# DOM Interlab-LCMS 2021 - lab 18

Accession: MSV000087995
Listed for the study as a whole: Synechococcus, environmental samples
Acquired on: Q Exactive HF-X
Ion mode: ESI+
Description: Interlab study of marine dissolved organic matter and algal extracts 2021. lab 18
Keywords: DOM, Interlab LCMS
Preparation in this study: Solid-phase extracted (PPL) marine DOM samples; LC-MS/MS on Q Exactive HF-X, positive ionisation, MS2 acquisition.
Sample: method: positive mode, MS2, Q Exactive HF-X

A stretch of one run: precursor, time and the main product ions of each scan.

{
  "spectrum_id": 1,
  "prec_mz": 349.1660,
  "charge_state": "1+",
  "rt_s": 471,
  "mz": [109.065, 137.060, 201.091, 201.112, 213.091, 215.107, 229.122, 243.138, 271.133, 273.148, 287.164, 289.142, 317.137, 331.154, 333.169, 347.147, 347.184, 349.162],
  "abundance": [201, 427, 203, 233, 202, 238, 276, 274, 342, 206, 239, 341, 287, 329, 217, 223, 485, 999]
}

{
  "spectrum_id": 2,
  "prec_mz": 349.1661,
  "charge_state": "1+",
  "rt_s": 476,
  "mz": [107.086, 157.101, 161.096, 183.117, 215.107, 229.086, 229.123, 243.138, 271.133, 287.164, 289.143, 303.159, 317.138, 331.154, 331.190, 347.147, 347.184, 349.163],
  "abundance": [222, 215, 200, 205, 240, 211, 336, 211, 280, 217, 343, 195, 297, 305, 201, 291, 373, 999]
}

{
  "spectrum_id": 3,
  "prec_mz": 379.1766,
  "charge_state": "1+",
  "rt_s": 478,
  "mz": [187.112, 215.107, 217.122, 245.117, 259.133, 286.216, 287.128, 301.143, 303.159, 317.174, 319.151, 345.169, 347.148, 361.164, 363.179, 377.157, 377.192, 379.173],
  "abundance": [244, 233, 256, 233, 268, 263, 309, 314, 232, 461, 252, 497, 320, 388, 242, 403, 298, 999]
}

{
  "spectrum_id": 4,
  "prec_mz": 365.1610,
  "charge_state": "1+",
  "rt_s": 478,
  "mz": [157.101, 173.096, 203.107, 215.107, 227.107, 229.122, 243.138, 245.117, 287.128, 289.142, 303.158, 305.137, 331.153, 333.132, 347.148, 347.184, 363.178, 365.156],
  "abundance": [248, 284, 247, 255, 290, 253, 277, 352, 253, 287, 248, 330, 241, 255, 248, 319, 479, 999]
}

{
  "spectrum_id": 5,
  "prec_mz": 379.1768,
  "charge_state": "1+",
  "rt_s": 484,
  "mz": [199.112, 201.091, 229.123, 241.122, 257.154, 285.148, 287.127, 301.144, 303.158, 317.174, 319.153, 329.138, 345.169, 361.163, 363.180, 377.157, 377.194, 379.172],
  "abundance": [234, 226, 246, 256, 264, 275, 251, 348, 283, 238, 295, 252, 413, 378, 276, 419, 424, 999]
}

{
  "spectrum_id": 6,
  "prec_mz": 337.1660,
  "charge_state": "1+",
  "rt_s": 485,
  "mz": [119.086, 133.101, 145.101, 171.117, 173.096, 201.091, 203.107, 217.123, 231.102, 245.118, 259.133, 261.149, 277.143, 303.159, 305.138, 319.152, 335.183, 337.163],
  "abundance": [300, 268, 281, 285, 306, 292, 342, 360, 265, 350, 427, 265, 364, 292, 430, 390, 400, 999]
}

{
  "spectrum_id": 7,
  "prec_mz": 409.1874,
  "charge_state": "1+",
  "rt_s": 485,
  "mz": [95.086, 159.117, 199.112, 201.091, 271.133, 299.128, 313.143, 315.158, 317.138, 331.153, 359.148, 361.165, 373.164, 375.180, 377.158, 391.174, 393.190, 409.183],
  "abundance": [313, 305, 332, 306, 367, 328, 316, 386, 304, 384, 462, 334, 305, 368, 330, 443, 373, 999]
}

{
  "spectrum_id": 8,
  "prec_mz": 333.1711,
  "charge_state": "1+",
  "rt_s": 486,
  "mz": [157.101, 171.117, 187.112, 199.112, 213.128, 215.107, 229.123, 241.122, 255.138, 257.153, 273.112, 273.149, 287.164, 301.142, 315.159, 331.153, 331.189, 333.167],
  "abundance": [178, 188, 201, 178, 198, 181, 184, 178, 221, 174, 247, 302, 197, 222, 256, 189, 244, 999]
}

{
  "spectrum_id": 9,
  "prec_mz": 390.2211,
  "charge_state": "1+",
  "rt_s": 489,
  "mz": [69.071, 91.055, 93.070, 95.086, 119.086, 131.086, 133.101, 145.101, 159.117, 164.107, 183.117, 285.148, 331.153, 345.169, 354.243, 359.148, 388.321, 390.219],
  "abundance": [10, 15, 10, 10, 12, 12, 11, 12, 17, 16, 12, 10, 14, 12, 26, 12, 16, 999]
}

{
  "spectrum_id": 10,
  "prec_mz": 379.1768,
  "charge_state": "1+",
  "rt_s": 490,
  "mz": [133.101, 229.122, 241.122, 255.138, 259.133, 283.133, 285.148, 286.216, 287.128, 301.143, 319.152, 345.170, 347.149, 361.163, 363.181, 377.156, 377.195, 379.172],
  "abundance": [263, 246, 272, 249, 244, 244, 305, 285, 285, 362, 375, 277, 305, 313, 245, 433, 407, 999]
}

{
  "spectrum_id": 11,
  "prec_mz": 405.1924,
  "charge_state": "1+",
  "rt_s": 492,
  "mz": [107.086, 137.046, 211.111, 239.107, 241.122, 253.122, 267.138, 269.117, 271.133, 313.143, 327.159, 329.174, 345.169, 373.164, 387.180, 403.173, 403.209, 405.189],
  "abundance": [123, 147, 130, 131, 140, 125, 150, 135, 130, 150, 174, 129, 148, 136, 172, 179, 151, 999]
}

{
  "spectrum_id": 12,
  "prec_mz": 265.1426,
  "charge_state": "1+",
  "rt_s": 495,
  "mz": [133.101, 145.101, 147.117, 159.117, 161.096, 165.128, 173.096, 187.112, 189.091, 191.107, 205.086, 205.122, 207.102, 233.117, 247.133, 249.149, 263.165, 265.142],
  "abundance": [55, 59, 53, 51, 49, 84, 51, 74, 71, 84, 58, 100, 52, 120, 57, 111, 92, 999]
}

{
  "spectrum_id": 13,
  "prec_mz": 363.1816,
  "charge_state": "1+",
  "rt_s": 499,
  "mz": [115.076, 129.055, 137.060, 143.070, 151.076, 199.112, 215.107, 229.123, 243.138, 271.133, 285.149, 301.143, 303.158, 331.153, 345.169, 361.163, 361.200, 363.178],
  "abundance": [239, 249, 375, 477, 262, 242, 230, 250, 245, 287, 332, 263, 343, 350, 407, 367, 307, 999]
}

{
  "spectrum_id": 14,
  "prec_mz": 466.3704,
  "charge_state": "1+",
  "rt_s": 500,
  "mz": [81.070, 83.050, 95.086, 107.086, 109.065, 119.086, 121.101, 131.086, 133.101, 135.081, 147.081, 173.096, 191.107, 201.091, 396.327, 431.207, 433.186, 466.368],
  "abundance": [37, 34, 45, 59, 38, 37, 38, 40, 54, 39, 35, 35, 35, 34, 60, 45, 38, 999]
}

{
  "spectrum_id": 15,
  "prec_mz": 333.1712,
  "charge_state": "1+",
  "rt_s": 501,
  "mz": [171.117, 173.096, 187.112, 199.112, 213.128, 215.107, 229.122, 255.138, 257.154, 259.133, 273.112, 273.149, 287.164, 301.143, 315.159, 331.152, 331.189, 333.168],
  "abundance": [189, 159, 181, 176, 204, 180, 157, 202, 158, 165, 203, 326, 188, 218, 268, 184, 254, 999]
}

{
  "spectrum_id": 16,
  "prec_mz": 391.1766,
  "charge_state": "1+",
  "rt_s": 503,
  "mz": [95.086, 107.086, 133.101, 229.122, 253.122, 271.133, 299.128, 313.144, 315.158, 329.174, 331.152, 357.169, 359.148, 373.164, 373.201, 375.180, 389.194, 391.173],
  "abundance": [116, 129, 126, 120, 124, 157, 139, 155, 147, 154, 176, 117, 188, 170, 130, 169, 220, 999]
}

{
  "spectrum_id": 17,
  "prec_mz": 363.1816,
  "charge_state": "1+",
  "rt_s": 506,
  "mz": [95.086, 171.117, 199.112, 203.107, 227.107, 229.122, 243.138, 257.153, 271.134, 285.149, 287.128, 303.158, 331.154, 345.169, 347.185, 361.162, 361.200, 363.178],
  "abundance": [204, 211, 188, 183, 189, 200, 244, 210, 230, 311, 201, 276, 315, 354, 186, 354, 370, 999]
}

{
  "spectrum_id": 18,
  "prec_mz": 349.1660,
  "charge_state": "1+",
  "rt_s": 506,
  "mz": [95.086, 109.102, 173.096, 215.107, 229.122, 243.138, 259.133, 266.147, 271.133, 273.149, 287.164, 289.143, 317.138, 331.153, 331.189, 347.147, 347.183, 349.162],
  "abundance": [281, 288, 263, 283, 375, 326, 260, 268, 292, 291, 262, 332, 308, 265, 265, 285, 463, 999]
}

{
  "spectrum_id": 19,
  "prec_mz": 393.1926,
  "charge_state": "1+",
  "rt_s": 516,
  "mz": [69.071, 95.086, 107.086, 147.080, 161.096, 173.096, 203.107, 241.122, 255.138, 299.164, 315.159, 333.167, 343.154, 359.185, 361.164, 375.180, 391.208, 393.189],
  "abundance": [173, 188, 181, 175, 204, 171, 189, 190, 223, 178, 304, 208, 212, 185, 294, 402, 201, 999]
}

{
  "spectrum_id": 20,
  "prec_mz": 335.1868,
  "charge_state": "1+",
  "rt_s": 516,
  "mz": [133.101, 159.117, 171.117, 173.096, 187.112, 199.112, 201.127, 215.107, 229.122, 257.117, 257.154, 275.128, 275.164, 285.149, 303.122, 303.159, 317.174, 335.183],
  "abundance": [121, 130, 118, 143, 138, 118, 122, 144, 147, 129, 167, 156, 161, 146, 130, 186, 262, 999]
}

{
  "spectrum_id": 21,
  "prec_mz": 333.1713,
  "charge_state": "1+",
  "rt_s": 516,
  "mz": [133.101, 157.101, 171.117, 185.133, 187.112, 199.112, 213.128, 227.143, 241.122, 255.138, 257.154, 273.113, 273.149, 301.144, 315.159, 331.153, 331.190, 333.166],
  "abundance": [191, 203, 193, 215, 198, 202, 236, 193, 201, 237, 220, 198, 369, 265, 257, 219, 286, 999]
}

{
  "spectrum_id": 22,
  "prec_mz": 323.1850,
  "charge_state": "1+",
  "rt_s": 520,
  "mz": [81.071, 95.086, 107.086, 109.065, 133.101, 159.117, 175.112, 187.112, 203.107, 217.122, 231.102, 245.154, 263.165, 286.274, 291.123, 305.174, 321.169, 323.183],
  "abundance": [62, 51, 63, 72, 56, 51, 49, 52, 48, 50, 50, 49, 48, 88, 53, 62, 86, 999]
}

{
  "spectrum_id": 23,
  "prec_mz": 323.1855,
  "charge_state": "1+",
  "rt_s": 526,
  "mz": [81.071, 107.086, 109.065, 119.086, 121.101, 133.101, 145.101, 159.117, 161.096, 187.112, 189.091, 217.123, 231.102, 286.274, 291.122, 305.174, 321.169, 323.183],
  "abundance": [72, 74, 78, 76, 66, 67, 70, 66, 65, 66, 69, 66, 69, 123, 91, 102, 75, 999]
}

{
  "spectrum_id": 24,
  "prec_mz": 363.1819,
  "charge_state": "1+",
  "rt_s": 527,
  "mz": [95.086, 107.086, 119.086, 161.096, 199.112, 229.123, 243.138, 257.154, 271.133, 285.149, 287.164, 303.158, 329.175, 331.154, 345.169, 361.162, 361.200, 363.178],
  "abundance": [316, 261, 275, 224, 221, 276, 255, 238, 252, 300, 233, 357, 279, 366, 327, 370, 479, 999]
}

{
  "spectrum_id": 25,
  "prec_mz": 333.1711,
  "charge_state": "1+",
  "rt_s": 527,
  "mz": [125.096, 157.101, 171.117, 213.128, 229.123, 241.123, 255.138, 259.133, 271.169, 273.113, 273.148, 301.143, 301.164, 303.159, 315.160, 331.153, 331.189, 333.168],
  "abundance": [186, 194, 199, 187, 169, 172, 203, 184, 178, 185, 300, 267, 480, 196, 208, 210, 270, 999]
}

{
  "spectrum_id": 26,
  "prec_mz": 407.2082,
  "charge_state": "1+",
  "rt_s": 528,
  "mz": [83.050, 93.070, 95.086, 107.086, 109.065, 109.102, 119.086, 121.101, 133.101, 145.101, 151.076, 159.117, 329.174, 357.169, 375.180, 389.158, 389.193, 407.204],
  "abundance": [120, 122, 138, 131, 120, 131, 151, 143, 124, 120, 126, 132, 134, 139, 122, 125, 135, 999]
}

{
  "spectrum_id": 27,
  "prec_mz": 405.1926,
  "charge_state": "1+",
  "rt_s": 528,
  "mz": [81.071, 93.070, 95.086, 107.086, 109.065, 119.086, 123.081, 133.101, 203.107, 239.143, 313.143, 327.160, 345.168, 373.163, 387.181, 403.176, 403.208, 405.189],
  "abundance": [140, 147, 160, 158, 140, 132, 124, 146, 123, 123, 128, 124, 158, 199, 177, 146, 227, 999]
}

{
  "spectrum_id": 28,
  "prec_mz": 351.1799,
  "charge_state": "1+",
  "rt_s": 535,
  "mz": [95.086, 107.086, 109.102, 119.086, 133.101, 157.101, 161.096, 171.117, 173.096, 187.112, 231.138, 273.149, 319.153, 333.168, 333.205, 349.198, 349.330, 351.178],
  "abundance": [30, 28, 33, 28, 31, 31, 32, 29, 34, 35, 29, 44, 33, 40, 29, 33, 52, 999]
}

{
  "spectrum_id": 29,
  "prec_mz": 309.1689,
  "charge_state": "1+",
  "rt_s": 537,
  "mz": [81.071, 82.066, 93.070, 95.086, 107.086, 109.102, 110.060, 121.101, 123.081, 133.101, 163.112, 181.159, 201.128, 247.133, 249.149, 279.159, 307.190, 309.167],
  "abundance": [52, 54, 41, 53, 39, 42, 39, 41, 43, 48, 39, 58, 50, 60, 39, 87, 42, 999]
}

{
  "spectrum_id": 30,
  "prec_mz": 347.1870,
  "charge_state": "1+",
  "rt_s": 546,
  "mz": [95.086, 98.985, 107.086, 119.086, 127.076, 157.101, 171.117, 199.112, 227.107, 269.154, 287.127, 287.164, 315.158, 315.179, 329.175, 345.168, 345.205, 347.183],
  "abundance": [210, 275, 206, 240, 404, 219, 211, 209, 225, 254, 277, 317, 242, 291, 298, 264, 310, 999]
}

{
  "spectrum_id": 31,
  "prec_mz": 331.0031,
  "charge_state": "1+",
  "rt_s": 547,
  "mz": [88.076, 98.985, 150.112, 174.992, 176.989, 252.997, 263.164, 270.279, 281.175, 329.174, 329.230],
  "abundance": [107, 999, 37, 110, 99, 36, 45, 112, 67, 66, 87]
}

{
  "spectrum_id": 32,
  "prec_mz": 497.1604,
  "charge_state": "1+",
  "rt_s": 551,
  "mz": [81.070, 85.065, 89.043, 93.070, 95.086, 105.070, 107.086, 109.102, 119.086, 121.101, 133.101, 145.101, 147.117, 149.096, 159.117, 163.112, 289.216, 497.156],
  "abundance": [332, 453, 464, 492, 314, 308, 308, 242, 406, 280, 343, 252, 315, 233, 226, 229, 436, 999]
}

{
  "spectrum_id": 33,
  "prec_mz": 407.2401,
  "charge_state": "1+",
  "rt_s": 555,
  "mz": [81.071, 83.050, 93.070, 95.086, 107.086, 109.065, 109.102, 119.086, 121.102, 123.081, 133.101, 135.081, 149.096, 323.258, 329.174, 375.180, 389.195, 407.238],
  "abundance": [158, 139, 185, 379, 170, 153, 161, 155, 209, 157, 179, 154, 164, 273, 180, 152, 176, 999]
}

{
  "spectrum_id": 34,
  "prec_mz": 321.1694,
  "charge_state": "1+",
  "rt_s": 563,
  "mz": [81.070, 95.086, 107.086, 109.065, 109.102, 119.086, 121.102, 123.081, 133.101, 151.076, 201.128, 219.138, 261.148, 273.185, 289.180, 291.196, 303.195, 321.167],
  "abundance": [50, 49, 48, 44, 46, 54, 47, 43, 55, 52, 43, 46, 46, 66, 67, 111, 47, 999]
}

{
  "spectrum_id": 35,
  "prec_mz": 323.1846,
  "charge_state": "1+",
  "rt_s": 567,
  "mz": [81.070, 93.070, 95.086, 107.086, 109.065, 121.101, 123.081, 133.101, 161.096, 171.117, 261.148, 273.185, 290.175, 291.195, 293.175, 305.211, 321.203, 323.183],
  "abundance": [59, 36, 53, 45, 50, 35, 38, 37, 38, 36, 39, 36, 83, 46, 44, 38, 65, 999]
}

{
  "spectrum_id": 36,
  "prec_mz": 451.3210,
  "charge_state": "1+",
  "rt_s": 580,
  "mz": [268.263, 269.267, 451.320],
  "abundance": [999, 155, 110]
}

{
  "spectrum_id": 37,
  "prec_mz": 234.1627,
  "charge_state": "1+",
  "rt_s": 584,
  "mz": [81.071, 95.086, 107.086, 119.086, 121.101, 133.101, 135.117, 145.101, 147.117, 159.117, 161.133, 163.148, 173.096, 173.133, 175.112, 175.148, 187.148, 234.162],
  "abundance": [340, 411, 438, 458, 404, 492, 315, 400, 307, 453, 470, 345, 437, 583, 354, 349, 341, 999]
}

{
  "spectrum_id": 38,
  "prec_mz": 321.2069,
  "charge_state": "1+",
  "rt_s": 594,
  "mz": [69.071, 81.070, 93.070, 95.086, 107.086, 109.065, 109.102, 111.117, 119.086, 121.101, 133.101, 147.117, 165.127, 219.138, 288.196, 289.179, 289.216, 321.204],
  "abundance": [210, 238, 179, 314, 212, 209, 232, 226, 193, 226, 188, 178, 211, 206, 242, 396, 371, 999]
}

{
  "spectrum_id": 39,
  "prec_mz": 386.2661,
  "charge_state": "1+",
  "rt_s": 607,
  "mz": [81.070, 93.070, 95.086, 107.086, 109.102, 119.086, 121.101, 123.081, 133.101, 135.081, 137.096, 145.101, 147.117, 151.075, 201.112, 321.205, 355.191, 357.226],
  "abundance": [710, 598, 999, 804, 888, 799, 794, 632, 786, 509, 967, 485, 499, 512, 592, 769, 608, 486]
}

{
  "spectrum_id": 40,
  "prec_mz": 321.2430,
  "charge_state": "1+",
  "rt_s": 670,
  "mz": [67.055, 69.071, 81.070, 83.086, 93.070, 95.086, 107.086, 109.102, 121.101, 123.117, 135.117, 147.117, 270.185, 288.195, 289.216, 299.062, 303.232, 321.242],
  "abundance": [114, 102, 208, 82, 110, 238, 110, 178, 144, 93, 130, 74, 74, 73, 93, 92, 89, 999]
}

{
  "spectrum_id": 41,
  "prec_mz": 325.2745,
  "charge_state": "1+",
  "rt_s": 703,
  "mz": [67.055, 69.071, 71.086, 81.070, 83.086, 93.070, 95.086, 99.081, 107.086, 109.102, 121.101, 123.117, 135.117, 153.127, 195.174, 293.247, 301.059, 325.272],
  "abundance": [255, 347, 267, 647, 243, 240, 681, 245, 215, 468, 290, 305, 234, 222, 999, 777, 274, 748]
}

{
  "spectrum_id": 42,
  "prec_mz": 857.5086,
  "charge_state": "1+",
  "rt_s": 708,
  "mz": [95.086, 313.274, 319.224, 320.228, 353.266, 375.251, 393.261, 619.277, 631.491, 632.495, 633.499, 857.504],
  "abundance": [35, 76, 461, 55, 50, 92, 204, 39, 999, 345, 38, 40]
}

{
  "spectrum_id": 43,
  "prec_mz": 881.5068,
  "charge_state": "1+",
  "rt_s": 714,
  "mz": [198.965, 270.986, 288.996, 301.212, 329.028, 330.031, 343.222, 583.253, 584.256, 585.254, 625.263, 626.266, 881.503],
  "abundance": [39, 266, 53, 49, 375, 39, 107, 999, 286, 69, 215, 53, 413]
}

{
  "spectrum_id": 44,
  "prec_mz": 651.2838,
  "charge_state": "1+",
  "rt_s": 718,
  "mz": [473.234, 491.244, 492.248, 505.260, 549.251, 564.274, 565.277, 566.280, 577.245, 591.259, 651.282],
  "abundance": [41, 388, 122, 95, 86, 999, 352, 44, 54, 49, 445]
}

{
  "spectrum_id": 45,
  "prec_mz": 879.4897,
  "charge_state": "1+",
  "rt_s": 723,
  "mz": [81.071, 95.086, 109.102, 198.965, 270.986, 288.996, 301.211, 329.028, 341.206, 583.252, 584.256, 585.254, 623.248, 625.263, 879.489],
  "abundance": [37, 43, 32, 31, 213, 43, 45, 336, 109, 999, 169, 30, 139, 66, 325]
}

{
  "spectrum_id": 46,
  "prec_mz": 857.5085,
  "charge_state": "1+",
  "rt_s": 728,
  "mz": [313.273, 319.224, 320.228, 353.266, 375.251, 393.261, 394.264, 619.278, 631.491, 632.495, 633.497, 857.505],
  "abundance": [63, 452, 66, 36, 61, 180, 34, 43, 999, 308, 45, 36]
}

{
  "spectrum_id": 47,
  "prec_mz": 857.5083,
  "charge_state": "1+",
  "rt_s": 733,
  "mz": [313.274, 319.224, 320.228, 353.266, 375.251, 393.261, 394.265, 619.276, 631.491, 632.495, 633.498, 857.506],
  "abundance": [49, 438, 70, 45, 58, 160, 32, 44, 999, 314, 39, 30]
}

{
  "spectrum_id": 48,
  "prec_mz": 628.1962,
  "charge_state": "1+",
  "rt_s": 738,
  "mz": [73.047, 91.058, 149.045, 223.064, 225.043, 281.051, 285.010, 286.010, 297.083, 299.062, 300.062, 355.070, 356.071, 357.067, 359.028, 371.101, 372.102, 429.089],
  "abundance": [443, 333, 79, 514, 227, 139, 508, 95, 75, 335, 77, 999, 266, 95, 232, 390, 133, 108]
}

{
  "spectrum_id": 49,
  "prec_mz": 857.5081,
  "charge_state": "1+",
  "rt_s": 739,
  "mz": [313.274, 319.224, 320.228, 353.267, 375.250, 393.261, 394.266, 619.277, 631.491, 632.495, 633.499, 857.505],
  "abundance": [61, 442, 66, 41, 53, 172, 33, 40, 999, 307, 41, 31]
}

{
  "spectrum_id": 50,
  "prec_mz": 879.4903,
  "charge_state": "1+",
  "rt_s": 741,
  "mz": [270.986, 288.996, 301.212, 329.028, 341.206, 583.253, 584.256, 585.254, 623.248, 624.251, 879.488],
  "abundance": [211, 53, 42, 340, 150, 999, 190, 30, 188, 44, 403]
}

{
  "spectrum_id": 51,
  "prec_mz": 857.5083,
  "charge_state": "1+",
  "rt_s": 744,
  "mz": [313.273, 319.224, 320.228, 353.266, 375.250, 393.261, 394.265, 619.276, 631.491, 632.495, 633.497, 857.504],
  "abundance": [49, 485, 70, 45, 57, 183, 32, 43, 999, 354, 41, 41]
}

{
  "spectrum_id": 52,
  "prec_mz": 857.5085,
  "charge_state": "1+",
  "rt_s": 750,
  "mz": [313.273, 319.224, 320.228, 353.267, 375.250, 393.261, 394.265, 619.277, 631.491, 632.495, 633.498],
  "abundance": [50, 539, 78, 41, 66, 189, 32, 41, 999, 335, 48]
}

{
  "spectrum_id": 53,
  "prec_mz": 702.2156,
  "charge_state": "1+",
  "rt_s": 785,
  "mz": [73.047, 91.058, 149.045, 223.064, 225.043, 281.051, 285.010, 286.010, 297.082, 299.062, 341.018, 355.070, 356.070, 359.028, 360.029, 371.101, 429.089, 430.089],
  "abundance": [642, 318, 170, 493, 240, 231, 631, 126, 128, 507, 181, 999, 250, 538, 137, 431, 358, 133]
}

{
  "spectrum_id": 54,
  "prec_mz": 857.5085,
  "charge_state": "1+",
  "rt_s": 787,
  "mz": [95.086, 109.102, 223.064, 225.043, 225.059, 299.061, 313.273, 319.224, 320.228, 353.266, 375.250, 393.261, 394.265, 619.276, 631.491, 632.495, 633.498, 857.508],
  "abundance": [41, 41, 47, 40, 35, 73, 67, 440, 64, 39, 41, 182, 32, 40, 999, 321, 50, 41]
}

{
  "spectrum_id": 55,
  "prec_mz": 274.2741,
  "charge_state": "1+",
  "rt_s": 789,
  "mz": [272.322, 274.274],
  "abundance": [999, 106]
}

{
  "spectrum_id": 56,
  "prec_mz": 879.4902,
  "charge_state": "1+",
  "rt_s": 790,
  "mz": [69.071, 81.070, 95.086, 109.102, 198.965, 270.986, 288.996, 301.211, 329.028, 341.206, 578.525, 583.253, 584.256, 585.254, 623.248, 624.250, 877.724, 879.488],
  "abundance": [31, 48, 53, 43, 30, 204, 45, 35, 284, 177, 43, 999, 226, 40, 173, 47, 33, 511]
}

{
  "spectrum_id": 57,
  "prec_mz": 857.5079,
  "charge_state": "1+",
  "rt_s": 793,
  "mz": [95.086, 223.064, 225.043, 225.059, 299.062, 313.274, 319.224, 320.228, 353.266, 375.251, 393.261, 394.265, 619.276, 631.491, 632.495, 633.498, 857.507],
  "abundance": [32, 39, 43, 34, 67, 61, 452, 63, 31, 43, 186, 31, 49, 999, 328, 48, 45]
}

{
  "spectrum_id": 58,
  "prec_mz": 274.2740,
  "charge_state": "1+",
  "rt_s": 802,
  "mz": [272.322, 274.274],
  "abundance": [999, 103]
}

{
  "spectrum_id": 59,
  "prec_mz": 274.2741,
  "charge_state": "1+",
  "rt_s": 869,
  "mz": [272.322, 274.274],
  "abundance": [999, 113]
}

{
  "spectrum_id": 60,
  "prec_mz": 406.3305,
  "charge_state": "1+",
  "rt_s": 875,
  "mz": [83.086, 90.977, 95.086, 97.065, 113.060, 123.042, 123.081, 347.183, 360.324, 361.327, 406.329],
  "abundance": [19, 25, 22, 25, 19, 27, 29, 24, 610, 149, 999]
}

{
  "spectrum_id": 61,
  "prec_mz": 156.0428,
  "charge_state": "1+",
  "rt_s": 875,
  "mz": [72.938, 90.948, 113.964, 115.964, 115.980, 131.974],
  "abundance": [318, 85, 999, 106, 31, 213]
}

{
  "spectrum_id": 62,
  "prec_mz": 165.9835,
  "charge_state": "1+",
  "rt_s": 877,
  "mz": [82.014, 83.015, 84.012, 84.960, 100.025, 101.025, 102.022, 102.971, 113.964, 118.035, 123.041, 124.956, 125.964, 125.972, 125.986, 128.019, 141.959, 142.967],
  "abundance": [325, 68, 74, 999, 305, 57, 73, 41, 88, 40, 59, 38, 51, 41, 111, 37, 45, 374]
}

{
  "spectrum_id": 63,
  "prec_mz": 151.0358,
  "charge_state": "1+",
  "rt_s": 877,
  "mz": [68.983, 77.999, 79.000, 79.018, 82.014, 86.993, 87.005, 88.005, 100.025, 110.009, 111.009, 111.969, 113.964, 115.964, 128.019, 129.020, 133.975, 149.023],
  "abundance": [187, 410, 221, 99, 445, 141, 288, 471, 256, 962, 103, 180, 434, 195, 999, 108, 110, 251]
}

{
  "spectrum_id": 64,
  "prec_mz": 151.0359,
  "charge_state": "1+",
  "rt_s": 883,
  "mz": [68.983, 70.942, 77.999, 79.019, 82.014, 86.993, 87.005, 88.005, 88.024, 100.025, 105.004, 110.009, 111.969, 113.964, 121.029, 128.019, 129.020, 149.023],
  "abundance": [97, 74, 263, 192, 204, 112, 222, 108, 114, 266, 69, 426, 254, 225, 132, 910, 94, 999]
}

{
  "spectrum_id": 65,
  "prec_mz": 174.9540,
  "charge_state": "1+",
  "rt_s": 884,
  "mz": [84.960, 90.904, 92.901, 92.950, 113.964, 131.930, 131.974, 133.927, 149.024, 149.940, 150.014, 151.937, 154.990, 172.956, 173.001, 173.078, 173.096, 173.132],
  "abundance": [121, 313, 196, 86, 88, 999, 215, 792, 128, 677, 86, 540, 81, 80, 57, 232, 77, 79]
}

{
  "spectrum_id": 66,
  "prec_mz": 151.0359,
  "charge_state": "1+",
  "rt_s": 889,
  "mz": [68.983, 70.942, 77.999, 79.018, 82.014, 86.993, 87.005, 88.024, 100.025, 105.004, 110.009, 111.969, 113.964, 121.029, 128.019, 129.020, 146.030, 149.023],
  "abundance": [64, 42, 84, 99, 132, 77, 79, 54, 219, 56, 291, 140, 74, 130, 761, 66, 44, 999]
}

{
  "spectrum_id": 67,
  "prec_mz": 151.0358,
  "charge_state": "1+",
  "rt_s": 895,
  "mz": [68.983, 77.999, 79.018, 82.014, 86.993, 87.005, 89.060, 100.025, 105.004, 110.009, 111.969, 113.964, 121.029, 123.081, 128.019, 129.020, 146.030, 149.023],
  "abundance": [39, 34, 34, 101, 65, 33, 32, 170, 51, 207, 98, 31, 134, 34, 567, 60, 38, 999]
}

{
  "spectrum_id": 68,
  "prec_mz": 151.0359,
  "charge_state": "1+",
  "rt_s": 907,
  "mz": [82.014, 86.993, 100.025, 105.004, 110.009, 111.969, 121.029, 123.081, 128.019, 129.020, 149.023],
  "abundance": [53, 32, 122, 42, 110, 41, 136, 31, 389, 40, 999]
}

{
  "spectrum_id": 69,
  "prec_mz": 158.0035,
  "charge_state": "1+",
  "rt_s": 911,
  "mz": [55.935, 57.034, 72.938, 78.998, 90.977, 97.008, 97.065, 106.992, 113.964, 115.964, 115.980, 117.960, 125.003, 128.951, 131.974, 135.945, 156.042, 158.003],
  "abundance": [76, 78, 90, 164, 71, 176, 48, 999, 278, 149, 91, 56, 854, 192, 109, 101, 74, 58]
}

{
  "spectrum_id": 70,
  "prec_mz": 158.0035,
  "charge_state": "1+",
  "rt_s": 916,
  "mz": [55.935, 56.966, 57.034, 72.938, 78.998, 90.977, 97.008, 106.992, 113.964, 115.964, 115.980, 125.003, 128.951, 131.974, 135.945, 146.962, 156.042, 158.003],
  "abundance": [94, 57, 99, 103, 178, 76, 181, 999, 315, 134, 62, 856, 236, 110, 143, 60, 53, 69]
}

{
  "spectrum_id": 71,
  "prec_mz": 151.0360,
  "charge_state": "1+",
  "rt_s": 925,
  "mz": [100.025, 105.004, 110.009, 121.029, 128.020, 149.023],
  "abundance": [85, 32, 57, 133, 261, 999]
}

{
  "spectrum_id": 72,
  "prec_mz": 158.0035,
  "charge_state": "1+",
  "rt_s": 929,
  "mz": [55.935, 57.034, 72.938, 78.998, 90.977, 97.008, 106.992, 111.969, 113.964, 115.964, 125.003, 128.951, 131.974, 135.945, 141.959, 146.961, 156.042, 158.003],
  "abundance": [119, 123, 86, 150, 62, 188, 999, 67, 386, 123, 787, 286, 98, 160, 56, 75, 74, 57]
}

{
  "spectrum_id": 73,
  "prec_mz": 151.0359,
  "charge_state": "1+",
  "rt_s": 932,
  "mz": [100.025, 105.004, 110.009, 121.029, 128.019, 149.023],
  "abundance": [74, 31, 50, 131, 245, 999]
}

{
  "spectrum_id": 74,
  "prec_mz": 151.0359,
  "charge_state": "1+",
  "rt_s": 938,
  "mz": [100.025, 110.009, 121.029, 128.019, 149.023],
  "abundance": [72, 45, 132, 234, 999]
}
